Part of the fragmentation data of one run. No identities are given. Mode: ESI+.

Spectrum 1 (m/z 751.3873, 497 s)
133.0874 4
631.4175 3
650.4481 5
651.4549 7
751.3870 100

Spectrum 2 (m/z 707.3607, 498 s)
587.4052 6
588.4235 3
605.4144 3
606.4230 4
607.4306 3
707.3608 100

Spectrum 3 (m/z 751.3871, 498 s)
631.4390 3
649.4455 3
650.4459 4
651.4618 5
751.3885 100

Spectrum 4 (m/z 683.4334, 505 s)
605.4282 3
683.4332 100

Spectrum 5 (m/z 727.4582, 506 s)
247.2104 3
727.4597 100

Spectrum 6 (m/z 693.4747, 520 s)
133.0833 2
693.4750 100

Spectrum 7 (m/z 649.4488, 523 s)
649.2933 5
649.4461 100

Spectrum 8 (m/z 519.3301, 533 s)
133.0871 13
144.0750 6
162.9893 13
177.1136 8
333.1886 7
375.2142 5
400.2766 6
517.3702 37
519.3296 100

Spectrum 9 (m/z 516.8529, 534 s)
133.0843 100
144.0791 35
155.0970 29
166.0910 31
177.1109 36
221.1343 42
289.1601 33
333.1897 52
377.2076 37
378.2183 41
419.2256 30
481.2616 29

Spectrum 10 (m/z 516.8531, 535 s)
133.0861 100
144.0771 75
166.0897 34
177.1113 46
199.1301 43
221.1379 68
377.2069 61
419.2289 41

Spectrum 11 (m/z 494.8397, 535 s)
133.0856 59
144.0730 46
166.0934 54
177.1095 96
333.1870 64
334.1921 54
375.1933 88
377.2084 100
427.2123 55

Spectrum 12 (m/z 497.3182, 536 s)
166.0932 5
177.1100 6
323.2567 4
331.1722 4
333.1943 5
399.2696 5
497.3200 100

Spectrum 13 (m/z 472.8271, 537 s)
133.0841 100
144.0758 49
166.0862 30
177.1117 53
333.1854 51
349.1839 36
377.2109 35
419.2099 28

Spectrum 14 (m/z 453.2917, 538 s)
133.0807 8
453.2918 100

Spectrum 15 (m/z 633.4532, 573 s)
633.4512 100

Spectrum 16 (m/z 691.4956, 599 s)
133.0903 2
691.4949 100

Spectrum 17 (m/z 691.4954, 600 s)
691.4937 100

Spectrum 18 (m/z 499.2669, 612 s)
133.0851 4
142.9388 18
379.3086 4
419.3084 5
497.3502 4
499.2650 100

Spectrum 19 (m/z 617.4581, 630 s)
617.4589 100

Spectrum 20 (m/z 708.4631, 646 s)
133.0828 4
166.0895 4
177.1109 6
419.2381 5
708.4628 100

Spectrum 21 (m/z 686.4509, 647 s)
133.0879 5
144.0746 8
166.0894 7
177.1117 9
333.1844 5
441.3238 4
686.4484 100

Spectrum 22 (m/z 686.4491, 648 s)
133.0856 14
144.0744 12
177.1118 6
188.1021 9
210.1176 7
333.1879 7
419.2251 6
686.4478 100

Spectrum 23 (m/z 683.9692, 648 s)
124.0781 30
133.0855 100
144.0762 70
169.1949 34
177.1102 86
188.1037 58
221.1388 24
333.1879 30
377.2072 26
485.3463 23

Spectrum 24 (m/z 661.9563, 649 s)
133.0854 62
144.0773 100
166.0887 58
177.1116 38
188.1032 43
221.1364 19
265.1662 28
419.2177 22
421.2371 34
427.2992 20
659.4694 43

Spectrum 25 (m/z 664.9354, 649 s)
133.0866 13
144.0777 19
166.0874 9
177.1114 13
188.1008 7
221.1347 6
232.1295 5
664.9363 100

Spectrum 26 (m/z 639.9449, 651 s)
124.0765 33
133.0872 100
144.0761 51
177.1129 73
188.0984 53
309.1897 28
333.1873 29
377.2153 39
613.3479 35

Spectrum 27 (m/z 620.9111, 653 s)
133.0863 5
144.0735 4
166.0914 6
177.1100 6
421.2377 4
613.3307 3
620.9108 100

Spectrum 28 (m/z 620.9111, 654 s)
133.0859 9
144.0777 10
166.0871 8
188.1002 6
377.2121 9
613.3574 8
620.9114 100

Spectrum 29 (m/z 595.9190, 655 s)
133.0854 95
144.0768 50
177.1118 100
188.1010 49
199.1212 33
333.1881 33
377.2180 32
421.2378 34
525.2863 31

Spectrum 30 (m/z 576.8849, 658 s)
144.0735 16
177.1082 9
377.2193 12
576.8844 100

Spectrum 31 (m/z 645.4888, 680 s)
645.4899 100

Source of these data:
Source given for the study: Homo sapiens
Acquired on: maXis
Health: no asthma
Material: child mattress dust
Dataset: Mattress Dust
Tags: asthma
Repository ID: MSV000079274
